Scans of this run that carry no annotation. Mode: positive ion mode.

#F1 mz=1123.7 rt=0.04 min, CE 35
994.6 / 74 | 1037.6 / 37 | 1065.6 / 999 | 1066.7 / 51 | 1095.6 / 37 |
1105.7 / 256

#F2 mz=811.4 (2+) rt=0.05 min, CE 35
665.9 / 71 | 666.5 / 85 | 680.1 / 469 | 681.0 / 107 | 722.4 / 66 |
723.1 / 105 | 728.2 / 35 | 736.7 / 999 | 737.5 / 163 | 788.2 / 178 |
789.0 / 41 | 793.2 / 72 | 794.0 / 53 | 801.9 / 65 | 994.5 / 37 |
1065.5 / 65 | 1066.5 / 40 | 1164.5 / 141 | 1165.6 / 116 | 1166.5 / 32 |
1221.5 / 58 | 1222.6 / 52

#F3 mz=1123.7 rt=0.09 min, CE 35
994.5 / 75 | 1037.6 / 39 | 1065.6 / 999 | 1066.5 / 36 | 1095.6 / 34 |
1105.7 / 258

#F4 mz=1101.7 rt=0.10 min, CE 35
339.3 / 30 | 485.3 / 183 | 486.4 / 40 | 504.3 / 39 | 607.4 / 95 |
647.3 / 307 | 665.3 / 999 | 859.3 / 47 | 891.5 / 84 | 892.4 / 47 |
970.5 / 71 | 988.5 / 46 | 1043.6 / 156 | 1083.7 / 251

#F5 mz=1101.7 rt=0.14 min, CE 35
339.2 / 52 | 391.3 / 51 | 485.4 / 186 | 486.4 / 54 | 504.4 / 35 |
514.2 / 52 | 598.4 / 42 | 607.3 / 89 | 647.4 / 231 | 665.3 / 999 |
891.4 / 56 | 892.4 / 40 | 970.5 / 37 | 988.5 / 65 | 1043.4 / 146 |
1083.6 / 221

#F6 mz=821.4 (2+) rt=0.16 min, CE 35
396.2 / 161 | 478.3 / 171 | 668.6 / 510 | 677.2 / 225 | 682.3 / 408 |
683.0 / 396 | 691.0 / 216 | 725.0 / 231 | 733.7 / 171 | 739.0 / 463 |
799.1 / 268 | 804.2 / 365 | 804.9 / 272 | 812.7 / 999 | 813.6 / 375 |
1133.5 / 258 | 1134.5 / 190 | 1169.6 / 224 | 1170.6 / 183 | 1226.6 / 341 |
1227.6 / 166 | 1246.6 / 454

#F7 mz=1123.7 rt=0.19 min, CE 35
994.6 / 79 | 1037.6 / 41 | 1065.6 / 999 | 1066.6 / 35 | 1095.6 / 35 |
1105.6 / 235

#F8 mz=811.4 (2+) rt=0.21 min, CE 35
666.2 / 134 | 666.9 / 32 | 680.1 / 475 | 681.0 / 151 | 722.7 / 97 |
723.4 / 39 | 727.8 / 32 | 728.6 / 45 | 736.7 / 999 | 737.5 / 190 |
788.2 / 147 | 789.1 / 63 | 793.2 / 55 | 794.0 / 60 | 801.7 / 45 |
1065.4 / 59 | 1066.4 / 60 | 1164.5 / 124 | 1165.5 / 133 | 1166.5 / 50 |
1221.6 / 54 | 1222.6 / 57

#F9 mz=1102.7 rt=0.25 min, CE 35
339.3 / 100 | 340.4 / 55 | 485.4 / 133 | 486.3 / 62 | 487.3 / 68 |
598.4 / 55 | 607.3 / 65 | 608.4 / 84 | 632.3 / 48 | 647.3 / 137 |
648.4 / 209 | 665.2 / 592 | 666.4 / 999 | 713.4 / 46 | 746.4 / 57 |
835.2 / 50 | 892.5 / 65 | 893.4 / 70 | 971.6 / 84 | 1044.4 / 219 |
1074.4 / 49 | 1084.5 / 497

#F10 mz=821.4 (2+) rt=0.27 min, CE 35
478.2 / 337 | 668.6 / 523 | 676.7 / 208 | 682.6 / 711 | 690.9 / 195 |
701.8 / 210 | 725.1 / 282 | 733.6 / 362 | 739.0 / 442 | 739.8 / 166 |
799.2 / 313 | 804.7 / 573 | 812.7 / 999 | 813.7 / 296 | 1133.6 / 325 |
1134.5 / 166 | 1169.6 / 395 | 1170.5 / 191 | 1226.5 / 473 | 1227.5 / 220 |
1246.6 / 349 | 1247.6 / 192

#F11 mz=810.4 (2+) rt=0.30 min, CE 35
666.0 / 173 | 680.0 / 553 | 722.4 / 116 | 723.0 / 38 | 727.7 / 55 |
736.5 / 999 | 788.2 / 205 | 793.3 / 99 | 994.4 / 40 | 1065.5 / 85 |
1066.5 / 31 | 1164.5 / 208 | 1165.5 / 87 | 1221.5 / 92 | 1222.7 / 40

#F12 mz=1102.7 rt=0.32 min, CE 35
339.2 / 90 | 485.3 / 218 | 486.4 / 176 | 487.4 / 35 | 505.4 / 44 |
514.3 / 39 | 536.4 / 46 | 607.1 / 88 | 608.3 / 52 | 633.5 / 34 |
647.2 / 164 | 648.2 / 281 | 665.3 / 697 | 666.4 / 999 | 834.3 / 45 |
892.3 / 131 | 893.3 / 67 | 971.6 / 48 | 1043.5 / 57 | 1044.4 / 242 |
1084.1 / 88 | 1084.7 / 366

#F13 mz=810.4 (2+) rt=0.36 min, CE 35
666.0 / 172 | 680.0 / 552 | 722.4 / 101 | 723.1 / 47 | 727.7 / 51 |
736.5 / 999 | 787.9 / 151 | 788.5 / 85 | 792.8 / 47 | 793.6 / 92 |
994.4 / 44 | 1065.6 / 93 | 1164.5 / 192 | 1165.6 / 75 | 1221.6 / 100 |
1222.6 / 43

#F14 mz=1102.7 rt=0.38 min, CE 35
339.2 / 76 | 391.4 / 49 | 392.3 / 40 | 485.3 / 196 | 486.4 / 260 |
504.3 / 101 | 537.3 / 53 | 608.4 / 114 | 647.4 / 229 | 648.3 / 260 |
665.4 / 842 | 666.4 / 999 | 746.4 / 56 | 891.4 / 42 | 892.5 / 176 |
893.5 / 51 | 971.5 / 45 | 989.5 / 68 | 1043.6 / 60 | 1044.6 / 329 |
1074.7 / 42 | 1084.7 / 456

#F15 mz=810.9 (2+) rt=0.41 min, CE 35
665.8 / 95 | 666.5 / 54 | 680.0 / 566 | 680.9 / 68 | 722.7 / 156 |
727.7 / 55 | 736.6 / 999 | 737.4 / 75 | 787.8 / 136 | 788.5 / 87 |
793.4 / 62 | 794.0 / 40 | 994.4 / 45 | 1065.5 / 87 | 1066.5 / 38 |
1164.5 / 187 | 1165.6 / 92 | 1221.5 / 78 | 1222.6 / 46

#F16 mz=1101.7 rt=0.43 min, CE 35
339.2 / 50 | 391.3 / 41 | 485.3 / 154 | 486.2 / 83 | 504.2 / 51 |
607.4 / 128 | 632.4 / 38 | 647.4 / 331 | 664.7 / 49 | 665.4 / 999 |
834.3 / 37 | 891.4 / 77 | 892.4 / 43 | 970.5 / 83 | 988.6 / 50 |
1043.5 / 207 | 1083.5 / 302

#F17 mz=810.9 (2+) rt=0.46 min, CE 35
666.1 / 146 | 679.9 / 349 | 680.5 / 226 | 722.4 / 90 | 723.1 / 55 |
727.7 / 59 | 736.6 / 999 | 737.5 / 70 | 788.1 / 184 | 793.5 / 67 |
801.7 / 32 | 994.5 / 43 | 1065.5 / 75 | 1066.6 / 41 | 1164.5 / 178 |
1165.6 / 89 | 1221.5 / 76 | 1222.6 / 38

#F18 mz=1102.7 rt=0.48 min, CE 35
339.2 / 76 | 357.1 / 54 | 485.4 / 149 | 486.4 / 157 | 487.3 / 70 |
599.4 / 44 | 607.2 / 104 | 608.4 / 111 | 647.3 / 205 | 648.4 / 194 |
665.3 / 613 | 666.3 / 999 | 874.5 / 39 | 876.3 / 37 | 892.4 / 100 |
893.5 / 106 | 971.6 / 86 | 989.3 / 60 | 1043.4 / 46 | 1044.5 / 322 |
1074.7 / 45 | 1084.6 / 441

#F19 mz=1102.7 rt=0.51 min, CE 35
339.1 / 79 | 373.2 / 47 | 485.5 / 161 | 486.3 / 154 | 487.3 / 53 |
515.5 / 59 | 607.0 / 49 | 608.3 / 103 | 633.3 / 55 | 647.5 / 187 |
648.4 / 243 | 665.3 / 674 | 666.3 / 999 | 746.2 / 53 | 874.6 / 45 |
892.3 / 117 | 893.5 / 68 | 971.6 / 130 | 1044.3 / 212 | 1074.3 / 46 |
1084.2 / 149 | 1084.8 / 193

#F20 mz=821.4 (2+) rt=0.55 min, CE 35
478.3 / 238 | 648.4 / 176 | 668.5 / 570 | 676.9 / 211 | 682.5 / 940 |
725.1 / 264 | 733.4 / 197 | 738.8 / 340 | 739.4 / 262 | 798.9 / 180 |
803.8 / 194 | 804.5 / 840 | 812.7 / 999 | 813.5 / 277 | 962.3 / 186 |
1133.5 / 459 | 1169.5 / 397 | 1170.6 / 184 | 1226.5 / 425 | 1227.6 / 323 |
1246.6 / 422 | 1247.7 / 176

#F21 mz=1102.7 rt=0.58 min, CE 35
339.3 / 93 | 391.3 / 42 | 485.3 / 123 | 486.4 / 207 | 487.4 / 43 |
515.3 / 37 | 536.7 / 59 | 607.4 / 59 | 633.1 / 44 | 647.4 / 182 |
648.4 / 194 | 665.3 / 683 | 666.3 / 999 | 860.3 / 49 | 874.6 / 34 |
892.4 / 122 | 893.3 / 77 | 971.5 / 59 | 989.5 / 61 | 1044.4 / 312 |
1083.9 / 48 | 1084.6 / 357

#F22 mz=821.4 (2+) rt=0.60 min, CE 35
478.3 / 248 | 648.4 / 158 | 668.6 / 523 | 676.9 / 243 | 682.5 / 908 |
690.8 / 249 | 701.9 / 151 | 733.5 / 163 | 738.8 / 256 | 739.5 / 201 |
798.8 / 158 | 799.4 / 155 | 804.2 / 638 | 812.7 / 999 | 962.5 / 253 |
1133.6 / 477 | 1134.5 / 164 | 1169.6 / 409 | 1226.5 / 513 | 1227.6 / 328 |
1246.5 / 412 | 1247.6 / 225

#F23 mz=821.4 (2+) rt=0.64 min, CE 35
396.2 / 185 | 478.3 / 332 | 648.4 / 219 | 668.5 / 732 | 676.9 / 223 |
682.5 / 909 | 702.0 / 249 | 725.2 / 182 | 733.5 / 303 | 738.8 / 320 |
747.6 / 184 | 799.1 / 305 | 804.2 / 700 | 812.7 / 999 | 813.4 / 205 |
1133.5 / 327 | 1169.5 / 470 | 1170.5 / 186 | 1226.5 / 409 | 1227.6 / 284 |
1246.6 / 388 | 1247.6 / 193

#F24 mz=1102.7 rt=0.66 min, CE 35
339.3 / 97 | 372.3 / 49 | 485.4 / 181 | 486.3 / 184 | 487.3 / 44 |
505.3 / 52 | 537.4 / 59 | 607.4 / 84 | 608.3 / 100 | 647.3 / 157 |
648.4 / 299 | 665.3 / 641 | 666.4 / 999 | 746.8 / 46 | 859.6 / 43 |
891.5 / 52 | 892.5 / 183 | 893.4 / 47 | 971.5 / 81 | 1044.4 / 329 |
1074.5 / 50 | 1084.5 / 474

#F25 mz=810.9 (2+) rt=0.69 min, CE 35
665.8 / 81 | 666.4 / 78 | 680.0 / 496 | 680.9 / 40 | 722.6 / 146 |
727.6 / 43 | 736.6 / 999 | 737.5 / 90 | 787.9 / 85 | 788.6 / 104 |
793.2 / 68 | 994.4 / 51 | 1065.5 / 72 | 1066.4 / 52 | 1164.5 / 141 |
1165.5 / 101 | 1221.6 / 64 | 1222.6 / 36

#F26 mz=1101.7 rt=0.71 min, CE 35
339.3 / 64 | 391.3 / 31 | 485.3 / 155 | 486.3 / 63 | 536.3 / 35 |
607.3 / 116 | 647.4 / 248 | 665.3 / 999 | 891.5 / 71 | 892.4 / 76 |
970.6 / 49 | 1043.5 / 176 | 1083.6 / 280

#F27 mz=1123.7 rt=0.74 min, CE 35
994.6 / 73 | 1037.6 / 43 | 1065.6 / 999 | 1066.6 / 39 | 1095.6 / 35 |
1105.6 / 251

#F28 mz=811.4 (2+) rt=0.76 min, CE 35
666.1 / 151 | 667.0 / 50 | 679.8 / 168 | 680.5 / 470 | 722.8 / 127 |
728.0 / 81 | 736.3 / 303 | 737.0 / 999 | 788.3 / 185 | 789.1 / 60 |
793.4 / 61 | 794.0 / 49 | 801.8 / 52 | 994.4 / 34 | 995.5 / 39 |
1065.5 / 60 | 1066.5 / 62 | 1164.5 / 133 | 1165.5 / 141 | 1166.5 / 44 |
1221.5 / 45 | 1222.6 / 68

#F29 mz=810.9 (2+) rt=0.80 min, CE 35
666.1 / 157 | 680.0 / 519 | 681.0 / 75 | 722.7 / 156 | 727.8 / 45 |
736.6 / 999 | 737.5 / 82 | 787.9 / 83 | 788.6 / 105 | 793.2 / 69 |
793.9 / 41 | 994.4 / 53 | 1065.5 / 66 | 1066.5 / 34 | 1164.5 / 196 |
1165.6 / 111 | 1221.6 / 76 | 1222.6 / 46

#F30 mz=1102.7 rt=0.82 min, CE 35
339.3 / 78 | 340.2 / 60 | 485.2 / 153 | 486.2 / 194 | 487.4 / 71 |
504.2 / 81 | 514.3 / 50 | 537.2 / 76 | 599.4 / 63 | 607.3 / 157 |
633.3 / 112 | 647.4 / 222 | 648.4 / 282 | 665.3 / 727 | 666.3 / 999 |
860.3 / 70 | 892.3 / 123 | 893.3 / 89 | 970.8 / 58 | 989.6 / 100 |
1044.4 / 405 | 1084.6 / 580

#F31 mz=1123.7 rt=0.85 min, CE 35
994.6 / 67 | 1037.6 / 39 | 1065.6 / 999 | 1066.7 / 39 | 1095.6 / 38 |
1105.7 / 232

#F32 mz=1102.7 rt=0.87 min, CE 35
339.3 / 61 | 391.3 / 51 | 485.2 / 130 | 486.3 / 308 | 504.3 / 40 |
515.2 / 66 | 607.4 / 96 | 608.2 / 85 | 632.6 / 41 | 647.2 / 87 |
648.2 / 249 | 665.3 / 917 | 666.3 / 999 | 745.4 / 41 | 858.6 / 39 |
892.3 / 94 | 893.5 / 75 | 971.5 / 88 | 989.6 / 55 | 1044.3 / 320 |
1074.8 / 42 | 1084.7 / 586

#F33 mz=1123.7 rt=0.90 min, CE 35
994.6 / 69 | 1037.6 / 41 | 1065.6 / 999 | 1066.6 / 40 | 1095.7 / 37 |
1105.6 / 241

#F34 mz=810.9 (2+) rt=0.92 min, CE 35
665.8 / 93 | 666.5 / 65 | 680.0 / 501 | 681.0 / 51 | 722.6 / 140 |
727.7 / 46 | 736.6 / 999 | 737.4 / 92 | 788.1 / 173 | 792.8 / 35 |
793.6 / 76 | 994.4 / 44 | 1065.5 / 75 | 1066.5 / 35 | 1164.5 / 157 |
1165.6 / 86 | 1221.6 / 73 | 1222.6 / 44

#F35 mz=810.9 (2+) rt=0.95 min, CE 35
666.1 / 137 | 680.1 / 493 | 681.0 / 42 | 722.6 / 150 | 727.7 / 49 |
736.6 / 999 | 737.5 / 92 | 788.2 / 194 | 793.2 / 109 | 801.6 / 36 |
994.5 / 52 | 1065.5 / 87 | 1066.5 / 39 | 1164.5 / 191 | 1165.5 / 102 |
1221.5 / 76 | 1222.6 / 47

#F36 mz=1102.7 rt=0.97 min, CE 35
339.2 / 36 | 485.4 / 116 | 486.4 / 227 | 487.5 / 103 | 504.3 / 63 |
505.4 / 51 | 607.2 / 51 | 608.4 / 67 | 633.5 / 45 | 647.3 / 215 |
648.3 / 260 | 665.3 / 730 | 666.4 / 999 | 835.2 / 43 | 859.9 / 38 |
876.0 / 47 | 892.4 / 87 | 893.5 / 129 | 971.5 / 57 | 989.6 / 109 |
1044.4 / 342 | 1084.6 / 347

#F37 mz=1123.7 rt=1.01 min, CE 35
994.6 / 79 | 1037.6 / 39 | 1065.6 / 999 | 1066.7 / 39 | 1095.6 / 36 |
1105.7 / 254

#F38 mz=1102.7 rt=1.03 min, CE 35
339.3 / 60 | 340.3 / 42 | 485.3 / 147 | 486.2 / 137 | 487.3 / 80 |
505.2 / 51 | 536.0 / 73 | 607.3 / 84 | 608.3 / 127 | 633.1 / 47 |
647.4 / 173 | 648.3 / 247 | 665.3 / 499 | 666.4 / 999 | 746.3 / 113 |
875.2 / 38 | 891.3 / 51 | 892.4 / 139 | 893.4 / 87 | 989.6 / 59 |
1044.5 / 390 | 1084.6 / 461

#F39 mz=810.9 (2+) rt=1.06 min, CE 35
666.1 / 160 | 680.1 / 501 | 681.0 / 52 | 722.6 / 130 | 727.7 / 58 |
736.6 / 999 | 737.4 / 82 | 787.8 / 107 | 788.6 / 91 | 793.2 / 89 |
801.7 / 39 | 994.5 / 36 | 1065.5 / 79 | 1066.5 / 42 | 1164.5 / 178 |
1165.6 / 116 | 1221.5 / 66 | 1222.6 / 45

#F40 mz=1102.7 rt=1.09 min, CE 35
339.2 / 84 | 485.3 / 127 | 486.3 / 183 | 504.4 / 61 | 505.4 / 63 |
599.5 / 78 | 607.3 / 98 | 608.2 / 103 | 638.5 / 39 | 647.2 / 248 |
648.3 / 242 | 665.3 / 552 | 666.3 / 999 | 860.5 / 61 | 874.4 / 48 |
892.6 / 128 | 893.8 / 67 | 971.5 / 39 | 989.5 / 68 | 1044.4 / 315 |
1074.5 / 80 | 1084.6 / 578

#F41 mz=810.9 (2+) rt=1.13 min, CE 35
456.3 / 37 | 538.4 / 32 | 666.1 / 219 | 680.1 / 801 | 680.9 / 77 |
722.7 / 235 | 727.7 / 82 | 736.3 / 999 | 737.0 / 825 | 787.9 / 128 |
788.6 / 186 | 793.3 / 126 | 794.2 / 33 | 801.7 / 61 | 994.5 / 61 |
1065.5 / 109 | 1066.5 / 65 | 1164.6 / 269 | 1165.6 / 161 | 1166.5 / 33 |
1221.6 / 144 | 1222.6 / 90

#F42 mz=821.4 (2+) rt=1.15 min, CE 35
478.2 / 207 | 668.5 / 708 | 676.8 / 173 | 682.5 / 999 | 690.8 / 183 |
702.1 / 312 | 725.0 / 215 | 733.4 / 363 | 739.0 / 447 | 799.1 / 268 |
804.2 / 639 | 805.0 / 274 | 812.7 / 933 | 813.5 / 179 | 962.5 / 238 |
1133.5 / 299 | 1169.5 / 446 | 1170.6 / 229 | 1226.5 / 630 | 1227.5 / 369 |
1246.6 / 454 | 1247.7 / 196

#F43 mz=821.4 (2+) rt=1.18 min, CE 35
396.3 / 234 | 478.3 / 252 | 668.5 / 727 | 676.8 / 285 | 682.3 / 857 |
682.9 / 276 | 691.1 / 278 | 693.4 / 200 | 724.9 / 221 | 725.5 / 178 |
733.6 / 347 | 738.8 / 230 | 798.9 / 289 | 804.1 / 833 | 812.7 / 999 |
1133.5 / 420 | 1134.5 / 203 | 1169.5 / 556 | 1170.5 / 250 | 1226.5 / 563 |
1227.6 / 242 | 1246.6 / 551

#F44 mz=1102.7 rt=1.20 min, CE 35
338.9 / 64 | 358.1 / 35 | 485.5 / 109 | 486.4 / 163 | 487.3 / 35 |
504.3 / 51 | 514.2 / 49 | 607.4 / 62 | 608.4 / 53 | 647.4 / 125 |
648.4 / 307 | 665.3 / 553 | 666.4 / 999 | 746.3 / 35 | 892.4 / 91 |
893.4 / 86 | 971.7 / 35 | 989.6 / 41 | 1043.8 / 85 | 1044.6 / 323 |
1074.6 / 35 | 1084.6 / 561

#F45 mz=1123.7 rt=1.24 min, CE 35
994.6 / 80 | 1037.6 / 38 | 1065.6 / 999 | 1066.7 / 35 | 1095.7 / 38 |
1105.7 / 244

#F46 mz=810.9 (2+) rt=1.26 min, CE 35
665.8 / 88 | 666.6 / 77 | 680.1 / 515 | 681.0 / 44 | 722.7 / 138 |
727.8 / 49 | 736.6 / 999 | 737.5 / 84 | 788.1 / 179 | 792.8 / 33 |
793.5 / 88 | 801.6 / 45 | 994.5 / 43 | 1065.5 / 66 | 1066.5 / 37 |
1164.5 / 171 | 1165.6 / 107 | 1221.6 / 80 | 1222.6 / 49

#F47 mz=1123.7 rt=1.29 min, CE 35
994.6 / 71 | 1037.7 / 41 | 1065.6 / 999 | 1066.7 / 44 | 1095.8 / 38 |
1105.7 / 251

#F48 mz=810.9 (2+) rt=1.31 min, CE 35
666.0 / 163 | 679.9 / 375 | 680.5 / 229 | 722.4 / 90 | 723.1 / 76 |
727.9 / 58 | 736.6 / 999 | 737.4 / 137 | 788.1 / 177 | 793.2 / 83 |
794.0 / 36 | 801.7 / 36 | 994.4 / 37 | 1065.5 / 89 | 1164.5 / 163 |
1165.6 / 103 | 1221.6 / 81 | 1222.7 / 59

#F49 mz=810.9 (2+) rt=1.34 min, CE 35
308.3 / 39 | 665.9 / 142 | 666.6 / 95 | 679.8 / 504 | 680.5 / 440 |
722.5 / 150 | 723.2 / 99 | 727.6 / 63 | 736.4 / 999 | 737.0 / 769 |
788.1 / 310 | 792.8 / 44 | 793.6 / 114 | 801.6 / 53 | 994.4 / 61 |
1065.5 / 103 | 1066.5 / 50 | 1164.5 / 256 | 1165.6 / 134 | 1221.5 / 108 |
1222.5 / 71

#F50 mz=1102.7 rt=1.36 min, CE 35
357.1 / 53 | 372.3 / 47 | 485.3 / 207 | 486.3 / 170 | 487.4 / 109 |
504.4 / 69 | 505.5 / 45 | 607.2 / 52 | 608.2 / 80 | 647.4 / 230 |
648.4 / 337 | 665.2 / 936 | 666.4 / 999 | 713.5 / 35 | 746.6 / 38 |
834.7 / 35 | 891.9 / 90 | 892.6 / 139 | 893.5 / 94 | 971.7 / 35 |
1044.4 / 431 | 1084.7 / 631

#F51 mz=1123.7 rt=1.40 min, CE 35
994.6 / 78 | 1037.7 / 46 | 1065.6 / 999 | 1066.7 / 46 | 1095.7 / 32 |
1105.7 / 242

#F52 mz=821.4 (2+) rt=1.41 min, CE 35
396.3 / 218 | 478.2 / 290 | 577.4 / 228 | 668.5 / 664 | 677.0 / 356 |
682.3 / 487 | 683.0 / 421 | 702.1 / 243 | 725.1 / 348 | 733.6 / 284 |
739.5 / 226 | 799.1 / 266 | 804.5 / 687 | 812.7 / 999 | 813.5 / 382 |
1133.5 / 274 | 1169.5 / 412 | 1170.6 / 233 | 1226.6 / 477 | 1227.4 / 242 |
1246.6 / 474 | 1247.6 / 250

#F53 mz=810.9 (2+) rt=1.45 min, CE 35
308.2 / 48 | 666.1 / 211 | 680.1 / 869 | 681.0 / 65 | 722.6 / 222 |
727.7 / 82 | 736.4 / 999 | 737.0 / 725 | 788.1 / 273 | 789.0 / 34 |
793.1 / 133 | 794.1 / 58 | 802.1 / 46 | 994.4 / 63 | 995.4 / 35 |
1065.5 / 128 | 1066.5 / 55 | 1164.6 / 286 | 1165.6 / 133 | 1221.6 / 133 |
1222.6 / 84

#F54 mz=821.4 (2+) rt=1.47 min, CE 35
478.3 / 208 | 668.3 / 371 | 669.1 / 259 | 677.1 / 266 | 682.6 / 885 |
702.1 / 210 | 725.1 / 253 | 733.4 / 356 | 739.1 / 429 | 799.1 / 355 |
804.2 / 547 | 805.0 / 297 | 812.7 / 999 | 813.5 / 481 | 1133.6 / 328 |
1134.5 / 178 | 1169.4 / 310 | 1170.6 / 270 | 1226.5 / 396 | 1227.6 / 272 |
1246.6 / 454 | 1247.6 / 217

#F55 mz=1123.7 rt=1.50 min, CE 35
994.6 / 74 | 1037.6 / 41 | 1065.6 / 999 | 1066.6 / 40 | 1095.7 / 34 |
1105.6 / 252

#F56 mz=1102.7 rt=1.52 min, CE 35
339.3 / 68 | 372.3 / 44 | 485.5 / 125 | 486.3 / 214 | 487.2 / 57 |
504.2 / 50 | 607.4 / 42 | 608.4 / 79 | 647.3 / 188 | 648.4 / 203 |
665.2 / 684 | 666.4 / 999 | 746.5 / 43 | 817.4 / 46 | 874.2 / 52 |
892.8 / 140 | 893.7 / 41 | 971.6 / 75 | 1043.7 / 38 | 1044.5 / 240 |
1074.5 / 101 | 1084.7 / 463

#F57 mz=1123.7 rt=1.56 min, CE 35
994.6 / 73 | 1037.6 / 40 | 1065.6 / 999 | 1066.7 / 39 | 1095.7 / 39 |
1105.6 / 249

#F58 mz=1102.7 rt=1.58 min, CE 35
339.3 / 100 | 391.3 / 88 | 485.4 / 204 | 486.2 / 288 | 504.4 / 78 |
598.4 / 75 | 607.3 / 185 | 608.5 / 121 | 637.3 / 72 | 647.4 / 179 |
648.3 / 197 | 665.3 / 923 | 666.3 / 999 | 835.4 / 63 | 860.5 / 61 |
892.5 / 148 | 893.5 / 59 | 970.7 / 107 | 1043.9 / 73 | 1044.6 / 243 |
1084.0 / 63 | 1084.7 / 718

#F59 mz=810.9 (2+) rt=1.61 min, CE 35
665.9 / 94 | 666.6 / 58 | 679.8 / 280 | 680.4 / 270 | 722.6 / 141 |
727.7 / 51 | 736.6 / 999 | 737.4 / 107 | 788.1 / 191 | 793.2 / 90 |
794.0 / 43 | 994.5 / 45 | 1065.5 / 82 | 1066.5 / 37 | 1164.6 / 179 |
1165.6 / 97 | 1221.6 / 79 | 1222.6 / 49

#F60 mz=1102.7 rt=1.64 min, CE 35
339.2 / 76 | 391.5 / 61 | 485.3 / 199 | 486.3 / 159 | 487.3 / 69 |
504.2 / 56 | 599.3 / 52 | 607.3 / 77 | 608.5 / 65 | 637.5 / 53 |
647.3 / 143 | 648.4 / 310 | 665.2 / 689 | 666.4 / 999 | 875.2 / 53 |
891.7 / 89 | 892.6 / 165 | 893.4 / 72 | 971.6 / 82 | 989.6 / 67 |
1044.5 / 258 | 1084.5 / 686

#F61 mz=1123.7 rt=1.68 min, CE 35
994.6 / 81 | 1037.6 / 44 | 1065.6 / 999 | 1066.6 / 31 | 1095.6 / 35 |
1105.6 / 230

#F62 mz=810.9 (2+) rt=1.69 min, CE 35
666.1 / 153 | 679.8 / 308 | 680.5 / 235 | 722.4 / 95 | 723.1 / 76 |
727.7 / 40 | 736.6 / 999 | 737.5 / 86 | 788.1 / 165 | 792.8 / 30 |
793.6 / 79 | 801.7 / 53 | 994.5 / 44 | 1065.5 / 90 | 1066.5 / 40 |
1164.5 / 197 | 1165.6 / 101 | 1221.5 / 75 | 1222.6 / 51

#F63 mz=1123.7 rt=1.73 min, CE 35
994.6 / 70 | 1037.7 / 38 | 1065.6 / 999 | 1066.7 / 41 | 1095.8 / 34 |
1105.6 / 239

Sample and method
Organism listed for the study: Hevea brasiliensis
MS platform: LTQ-FT (Thermo Fisher Scientific)
Run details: organism: Hevea brasiliensis; isolate: KDRI2022_MSR1_SSP002; tissue: leaf
Project: Hevea brasiliensis leaf metabolite analysis
Accession: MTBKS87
